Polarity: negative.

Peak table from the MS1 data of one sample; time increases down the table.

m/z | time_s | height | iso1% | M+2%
577.194 | 673 | 1.1e1 | - | -
579.187 | 673 | 6.1e0 | - | -
199.848 | 674 | 6.7e0 | - | -
136.887 | 674 | 6.1e0 | - | -
188.879 | 675 | 4.1e0 | - | -
148.899 | 676 | 8.4e0 | - | -
167.971 | 676 | 6.1e0 | - | -
262.812 | 677 | 7.1e0 | - | -
102.951 | 679 | 1.5e1 | - | -
180.849 | 679 | 6.1e0 | - | -
143.896 | 680 | 1.6e1 | - | -
113.925 | 680 | 6.1e0 | - | -
127.931 | 680 | 5.1e0 | - | -
202.890 | 681 | 5.3e0 | - | -
102.934 | 683 | 1.3e1 | - | -
118.930 | 683 | 1.2e1 | - | -
169.873 | 683 | 7.1e0 | - | -
164.892 | 684 | 2.1e1 | - | -
176.849 | 684 | 1.5e1 | - | -
101.967 | 684 | 8.1e0 | - | -
103.917 | 684 | 4.1e0 | - | -
240.859 | 685 | 7.1e0 | - | -
101.940 | 685 | 4.1e0 | - | -
144.892 | 686 | 1.9e1 | - | -
148.898 | 686 | 9.1e0 | - | -
125.927 | 686 | 6.1e0 | - | -
123.903 | 686 | 3.0e0 | - | -
174.861 | 687 | 1.6e1 | - | -
137.008 | 687 | 1.3e1 | - | -
101.932 | 687 | 8.1e0 | - | -
198.895 | 687 | 7.1e0 | - | -
256.828 | 687 | 6.1e0 | - | -
154.944 | 687 | 5.1e0 | - | -
296.791 | 688 | 4.1e0 | - | -
146.895 | 689 | 1.9e1 | - | -
485.280 | 689 | 1.5e1 | - | -
118.924 | 689 | 1.0e1 | - | -
134.890 | 690 | 1.2e1 | - | -
190.890 | 690 | 8.6e0 | - | -
142.885 | 691 | 1.3e1 | - | -
